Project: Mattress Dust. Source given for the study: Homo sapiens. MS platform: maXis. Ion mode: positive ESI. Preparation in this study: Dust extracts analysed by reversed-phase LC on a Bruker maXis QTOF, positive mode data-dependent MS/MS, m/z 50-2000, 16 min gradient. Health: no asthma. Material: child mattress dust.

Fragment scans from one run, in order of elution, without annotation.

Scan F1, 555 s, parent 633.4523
191.1264(4); 633.4519(100)

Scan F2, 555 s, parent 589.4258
589.4257(100)

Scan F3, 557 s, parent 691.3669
571.4064(6); 572.4212(5); 691.3649(100)

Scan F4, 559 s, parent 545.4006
545.4008(100)

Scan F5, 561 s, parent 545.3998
545.4003(100)

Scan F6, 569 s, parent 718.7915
117.0896(21); 133.0858(100); 144.0769(43); 146.0923(20); 166.0890(66); 175.0927(28); 177.1107(76); 188.1022(30); 210.1156(40); 221.1338(27)
232.1256(16); 241.2501(20); 254.1438(16); 289.1588(24); 298.1672(16); 310.1867(17); 329.2994(16); 333.1851(32); 377.2081(45); 421.2408(17)
463.2594(19); 485.3525(16); 499.3633(17); 503.3069(19); 699.5256(22); 701.3976(22); 715.9691(37); 716.5457(28)

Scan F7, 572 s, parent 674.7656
102.0698(15); 133.0859(100); 144.0757(42); 166.0898(38); 177.1116(68); 178.1149(19); 188.1019(36); 210.1143(20); 221.1365(44); 232.1281(13)
243.1178(16); 289.1611(14); 322.2398(12); 331.1736(15); 333.1892(27); 377.2126(33); 421.2393(24); 441.3134(13); 463.2426(12); 656.5018(12)
670.8806(13); 671.9383(13); 672.5318(13); 674.7596(19)

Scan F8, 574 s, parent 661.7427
133.0853(15); 144.0765(30); 166.0889(17); 177.1134(17); 188.1025(19); 210.1142(5); 221.1369(12); 232.1235(9); 289.1599(13); 333.1862(10)
344.2520(5); 375.1963(8); 377.2134(14); 419.2208(5); 421.2338(12); 471.3375(5); 569.3181(6); 613.3216(6); 659.7396(5); 660.0814(14)
661.7407(100)

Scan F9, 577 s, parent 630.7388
133.0857(75); 134.0898(40); 144.0766(42); 166.0880(58); 177.1103(100); 188.1012(31); 199.0939(15); 210.1149(26); 221.1374(24); 254.1383(23)
333.1851(26); 377.2108(37); 419.2314(17); 471.3347(14); 569.3098(15); 627.4172(30); 627.9188(22); 628.9166(15); 630.7325(18)

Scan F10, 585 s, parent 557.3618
133.0866(100); 144.0755(54); 166.0849(82); 377.2135(54); 421.2412(44)

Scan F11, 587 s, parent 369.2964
311.2894(11); 354.3374(4); 369.2955(100)

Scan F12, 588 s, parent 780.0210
133.0854(100); 144.0762(85); 166.0909(46); 177.1116(75); 188.1018(39); 221.1367(26); 322.2393(31); 333.1931(37); 377.2103(39); 420.2281(23)
465.2700(27); 780.0296(43)

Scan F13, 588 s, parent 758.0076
117.0897(15); 133.0857(88); 144.0759(52); 161.1161(16); 166.0887(65); 175.0964(14); 177.1116(100); 178.1123(20); 188.1002(37); 221.1376(33)
232.1254(18); 289.1612(21); 298.1699(22); 309.1883(16); 322.2394(18); 333.1872(33); 353.2157(19); 377.2118(51); 391.1905(12); 393.2039(12)
421.2415(26); 507.2833(16); 639.3425(13); 701.3906(24); 745.4154(14); 757.9984(28)

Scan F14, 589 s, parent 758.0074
102.0681(12); 117.0921(14); 124.0797(16); 133.0855(83); 144.0754(100); 155.0998(12); 166.0895(46); 177.1102(63); 188.1008(32); 221.1378(21)
254.1384(14); 265.1638(11); 300.2256(13); 313.3096(14); 331.1712(12); 333.1917(29); 377.2141(39); 378.2156(13); 421.2417(12); 441.3040(18)
758.0160(21)

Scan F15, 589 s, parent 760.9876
133.0849(8); 144.0772(8); 166.0897(5); 177.1138(8); 188.1027(4); 221.1395(3); 276.1495(3); 289.1666(3); 333.1868(5); 377.2114(6)
378.2198(3); 419.2237(4); 421.2328(3); 441.3304(3); 463.2437(3); 758.9914(3); 760.9896(100)

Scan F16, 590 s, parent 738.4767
127.1474(2); 131.0746(2); 133.0841(9); 144.0758(5); 155.0966(2); 161.1197(1); 166.0891(4); 177.1119(6); 188.1027(5); 210.1162(2)
221.1387(2); 225.2605(1); 232.1268(1); 300.2263(2); 333.1885(5); 377.2121(5); 391.1818(2); 419.2277(2); 421.2402(2); 485.3339(2)
701.3856(2); 736.0034(3); 738.4719(100)

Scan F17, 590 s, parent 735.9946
102.0687(17); 133.0856(99); 144.0755(67); 155.0978(21); 161.1165(15); 166.0895(46); 177.1122(100); 188.1003(59); 210.1132(23); 221.1378(25)
254.1409(27); 265.1638(27); 289.1595(27); 300.2254(14); 309.1923(15); 313.3022(17); 322.2358(28); 331.1743(15); 333.1871(31); 377.2151(30)
419.2294(14); 421.2369(20); 457.3119(23); 463.2480(14); 487.3215(17); 567.3002(15); 700.9639(14)

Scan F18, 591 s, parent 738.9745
113.1330(2); 133.0861(8); 144.0771(6); 166.0883(6); 177.1087(6); 188.1007(4); 210.1093(3); 289.1591(2); 313.3046(2); 333.1848(4)
334.1878(2); 377.2140(5); 738.9726(100)

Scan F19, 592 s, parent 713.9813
117.0936(17); 133.0854(100); 144.0761(69); 161.1158(17); 166.0876(57); 177.1118(93); 178.1137(21); 188.1011(34); 210.1157(19); 221.1387(22)
225.2541(17); 232.1293(32); 265.1641(27); 289.1601(23); 313.3091(16); 333.1845(46); 377.2149(40); 419.2242(23); 421.2318(29); 457.3159(16)
463.2539(19); 485.3488(26); 551.2950(16); 701.3942(15); 713.9745(20)

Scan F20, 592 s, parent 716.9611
117.0926(2); 133.0855(8); 144.0761(7); 166.0890(6); 169.1907(2); 177.1124(9); 188.1023(4); 210.1162(3); 232.1257(2); 289.1586(2)
333.1834(3); 334.1956(2); 375.1927(3); 377.2169(6); 419.2234(4); 441.3147(2); 529.3718(2); 595.3331(2); 683.3885(2); 713.7966(2)
714.1298(2); 716.9606(100)

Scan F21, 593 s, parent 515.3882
515.3893(100)

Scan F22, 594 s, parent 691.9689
117.0898(15); 133.0860(100); 144.0762(89); 146.0938(22); 166.0888(48); 175.0970(16); 177.1110(87); 178.1139(16); 188.1025(35); 210.1127(34)
221.1372(38); 225.2520(23); 232.1275(17); 265.1663(14); 283.1703(15); 289.1587(24); 333.1893(34); 375.1971(15); 377.2105(27); 419.2179(20)
421.2357(28); 485.3411(15)

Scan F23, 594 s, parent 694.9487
133.0860(7); 144.0765(5); 166.0896(6); 177.1117(5); 188.1015(4); 199.0951(1); 221.1351(3); 226.2663(1); 265.1654(1); 269.2818(1)
276.1507(1); 289.1592(2); 331.1722(1); 333.1861(5); 377.2137(4); 378.2157(2); 413.2883(2); 421.2351(5); 463.2614(1); 657.3644(1)
691.4839(2); 691.9559(2); 692.4620(2); 694.9493(100)

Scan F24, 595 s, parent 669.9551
102.0679(16); 117.0900(22); 133.0865(73); 144.0756(54); 146.0927(13); 147.1024(15); 166.0896(68); 177.1114(100); 188.1022(58); 210.1147(17)
265.1654(14); 289.1603(15); 309.1859(12); 333.1873(34); 375.1985(13); 377.2138(45); 419.2292(15); 421.2385(13); 441.3167(17); 457.3181(16)
463.2483(18); 471.3242(17); 472.3318(14); 485.3461(17); 499.3648(22)

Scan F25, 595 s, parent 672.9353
117.0915(1); 133.0862(7); 144.0764(8); 166.0887(4); 177.1097(4); 178.1136(1); 188.1012(2); 199.0926(2); 210.1144(1); 221.1369(2)
265.1656(1); 333.1900(1); 375.2022(1); 377.2108(2); 419.2228(2); 421.2365(2); 657.3627(1); 669.2726(1); 670.4313(1); 671.3005(2)
672.9344(100)

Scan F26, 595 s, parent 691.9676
124.0784(21); 133.0841(68); 144.0774(30); 166.0882(27); 177.1129(100); 188.1050(41); 210.1150(40); 221.1345(36); 232.1254(32); 289.1575(21)
421.2391(21); 472.3295(21)

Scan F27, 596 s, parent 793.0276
133.0869(100); 144.0759(44); 166.0887(35); 175.0976(15); 177.1113(44); 188.1034(20); 210.1158(19); 221.1379(28); 243.1525(18); 265.1650(17)
349.1802(21); 393.2079(23)

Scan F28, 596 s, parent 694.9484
113.1296(7); 133.0868(14); 144.0762(13); 177.1142(11); 210.1166(7); 650.4211(22); 691.4919(8); 692.4844(7); 694.9500(100)

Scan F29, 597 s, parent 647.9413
102.0657(13); 124.0801(16); 133.0858(100); 144.0773(71); 161.1131(16); 166.0901(52); 175.0951(12); 177.1103(86); 178.1133(16); 188.1007(22)
210.1135(20); 221.1378(42); 232.1248(15); 289.1573(18); 331.1740(12); 333.1884(35); 377.2136(42); 421.2391(33); 441.3104(13); 457.3148(15)
485.3513(20); 499.3516(14); 515.3529(13)

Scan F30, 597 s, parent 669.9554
117.0901(12); 133.0860(100); 141.1639(13); 144.0761(43); 166.0900(19); 175.0941(15); 177.1121(62); 178.1167(17); 188.0990(30); 221.1371(27)
232.1238(14); 333.1845(25); 377.2122(22); 420.2133(16); 421.2411(27); 473.3085(13)

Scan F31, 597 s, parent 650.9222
133.0850(4); 144.0748(8); 166.0902(6); 177.1115(6); 188.1001(3); 210.1143(2); 221.1361(2); 289.1586(2); 331.1683(2); 333.1885(2)
377.2126(6); 378.2136(2); 421.2386(2); 463.2518(2); 471.3289(2); 647.4083(2); 647.4654(3); 648.4738(4); 650.9222(100)

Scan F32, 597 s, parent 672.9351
133.0841(10); 144.0735(7); 177.1108(6); 283.2609(4); 333.1909(5); 421.2310(4); 669.4292(4); 672.9329(100)

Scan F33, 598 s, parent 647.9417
102.0677(12); 117.0936(11); 131.0683(13); 133.0855(100); 134.0889(12); 144.0753(51); 166.0897(41); 177.1118(46); 188.1024(33); 210.1163(21)
221.1351(22); 261.1337(14); 265.1618(20); 283.1712(13); 322.2407(16); 333.1897(47); 334.1860(15); 377.2107(30); 378.2189(12); 421.2346(28)
423.2350(11); 471.3160(11); 543.3926(14); 613.3448(13); 646.4108(13)

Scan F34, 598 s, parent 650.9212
117.0881(4); 133.0864(9); 144.0735(6); 166.0866(3); 188.0991(5); 199.0902(3); 210.1148(4); 221.1403(3); 333.1887(3); 377.2139(5)
441.3140(4); 443.2959(3); 485.3459(3); 647.4685(5); 648.4738(5); 650.9223(100)

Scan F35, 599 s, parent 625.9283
102.0682(14); 111.1168(12); 133.0863(100); 134.0895(13); 144.0761(70); 166.0889(58); 177.1112(75); 188.1023(33); 199.0936(15); 210.1100(18)
221.1378(31); 232.1276(13); 265.1679(19); 289.1590(16); 333.1878(63); 375.2008(16); 377.2135(37); 419.2199(16); 421.2336(33); 429.2846(13)
501.3348(14); 507.2806(14); 613.3369(16)

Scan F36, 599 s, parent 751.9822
97.1014(2); 122.0623(2); 133.0864(8); 144.0770(9); 155.0981(3); 166.0868(8); 177.1112(7); 188.1031(6); 221.1359(3); 349.1799(4)
350.1848(3); 375.1994(3); 393.2032(6); 394.2109(3); 437.2307(4); 628.4132(3); 748.9952(3); 749.5339(4); 751.9805(100)

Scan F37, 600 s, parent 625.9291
102.0673(13); 133.0856(100); 144.0758(41); 166.0886(30); 177.1107(80); 188.1016(11); 210.1109(13); 221.1369(19); 232.1305(9); 283.2600(18)
289.1601(12); 333.1852(37); 377.2174(19); 413.2952(10); 419.2152(10); 421.2377(17); 427.3008(9); 428.3112(9); 441.3089(9); 529.3626(13)
613.3339(10)

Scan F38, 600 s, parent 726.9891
131.0710(17); 133.0860(64); 144.0757(61); 166.0886(65); 175.0914(12); 177.1120(100); 188.1022(53); 199.1215(12); 210.1162(34); 221.1353(42)
232.1266(19); 254.1436(11); 265.1599(13); 287.1473(12); 305.1557(17); 349.1798(31); 350.1914(16); 393.2115(44); 419.2210(10); 437.2394(22)
481.2591(12); 487.3267(17); 523.2583(10); 551.3132(10); 639.3594(12); 657.3785(14); 701.3942(11); 726.9833(14)

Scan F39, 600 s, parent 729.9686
95.0861(2); 133.0870(7); 144.0752(12); 166.0893(5); 167.0880(1); 177.1105(6); 188.1010(4); 210.1150(3); 221.1371(2); 261.1267(2)
287.1457(1); 305.1566(2); 335.2497(2); 349.1818(3); 393.2103(4); 429.2802(2); 437.2439(1); 439.2416(1); 501.3361(1); 507.2632(1)
628.9005(1); 701.3931(2); 727.4955(2); 728.4614(1); 729.9697(100)

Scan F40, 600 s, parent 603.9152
102.0675(15); 117.0922(13); 133.0855(87); 144.0760(91); 166.0900(39); 177.1102(100); 188.1022(17); 210.1149(17); 221.1365(34); 243.1201(19)
289.1622(22); 333.1889(22); 375.1935(13); 377.2143(28); 378.2176(13); 419.2220(15); 421.2385(31); 427.2986(12); 458.3165(12); 471.3247(13)
569.3032(20)

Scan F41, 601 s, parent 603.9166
133.0870(100); 144.0761(75); 166.0875(70); 175.0898(21); 177.1117(100); 188.1013(53); 210.1133(28); 221.1365(24); 232.1277(20); 243.1190(17)
287.1474(18); 333.1853(45); 375.2014(18); 377.2128(44); 378.2106(16); 413.2891(16); 419.2237(22); 421.2400(16); 427.3031(17); 443.3005(16)
525.2899(15); 569.3099(18)

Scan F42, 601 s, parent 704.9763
95.0850(10); 109.1007(23); 111.1164(16); 124.0784(13); 133.0859(100); 134.0882(11); 137.1301(12); 144.0766(60); 146.0940(11); 161.1143(12)
166.0878(46); 177.1104(50); 188.1003(34); 210.1117(12); 221.1382(30); 287.1457(17); 305.1533(16); 349.1822(17); 353.2190(10); 383.3526(10)
393.2081(26); 437.2345(25); 438.2285(11); 487.3225(12); 531.3361(10); 551.3094(10); 703.4468(10)

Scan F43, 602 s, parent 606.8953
103.0751(2); 133.0854(5); 144.0764(6); 166.0885(2); 177.1132(5); 178.1154(2); 188.1000(2); 210.1115(2); 265.1627(2); 333.1920(5)
334.1860(2); 377.2156(3); 421.2234(2); 422.2411(2); 463.2486(2); 603.4419(8); 604.4454(11); 606.8948(100)

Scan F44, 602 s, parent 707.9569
133.0871(6); 144.0764(11); 166.0883(6); 177.1099(7); 188.1024(5); 210.1147(3); 221.1366(2); 265.1646(2); 305.1570(2); 349.1827(4)
393.2044(3); 429.2912(2); 438.2344(1); 473.3094(1); 481.2495(2); 503.3100(2); 525.2880(1); 587.3789(2); 613.3392(2); 672.4409(2)
701.3930(3); 704.9435(1); 705.5057(2); 707.9576(100)

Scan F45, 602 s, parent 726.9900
133.0851(100); 144.0783(57); 166.0884(58); 177.1118(97); 199.1249(22); 210.1158(56); 221.1384(31); 265.1640(39); 349.1799(30); 350.1824(22)
686.4486(24)

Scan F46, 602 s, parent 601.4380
117.0895(27); 133.0865(100); 144.0782(44); 177.1102(98); 210.1121(28); 333.1905(33); 377.2167(51); 421.2314(25); 599.4076(21)

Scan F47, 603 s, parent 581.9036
124.0807(12); 133.0854(83); 144.0754(30); 155.0999(14); 166.0899(27); 177.1108(100); 188.1017(15); 210.1168(13); 221.1358(21); 265.1602(14)
283.2585(35); 287.1476(15); 289.1605(16); 333.1870(35); 334.1848(13); 377.2102(43); 391.1892(16); 421.2431(24); 422.2333(13); 485.3376(15)
525.2883(17); 569.3109(19)

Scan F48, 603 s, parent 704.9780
95.0853(18); 111.1145(14); 117.0905(17); 122.0628(18); 133.0857(100); 144.0779(84); 166.0886(57); 177.1122(91); 188.0992(34); 210.1107(18)
221.1360(30); 232.1285(15); 287.1514(15); 305.1601(21); 349.1776(26); 393.2113(33); 399.2653(14); 437.2284(32); 501.3492(22); 702.3902(16)

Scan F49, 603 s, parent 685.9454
102.0668(1); 111.1167(1); 133.0858(4); 144.0763(5); 145.0779(2); 166.0884(5); 177.1113(6); 178.1186(1); 188.1029(3); 221.1369(2)
232.1275(1); 265.1633(1); 305.1556(1); 349.1790(1); 375.1967(1); 377.2150(1); 393.2065(3); 437.2364(3); 485.3462(2); 517.3317(1)
523.2688(1); 551.3056(1); 657.3693(1); 683.3819(2); 685.9417(100)

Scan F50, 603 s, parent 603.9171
117.0917(66); 133.0867(84); 166.0884(100); 177.1138(69)

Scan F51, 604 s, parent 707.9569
133.0860(16); 144.0779(13); 166.0878(9); 177.1121(8); 188.1005(8); 221.1343(7); 349.1832(4); 437.2285(5); 705.5103(10); 707.9564(100)
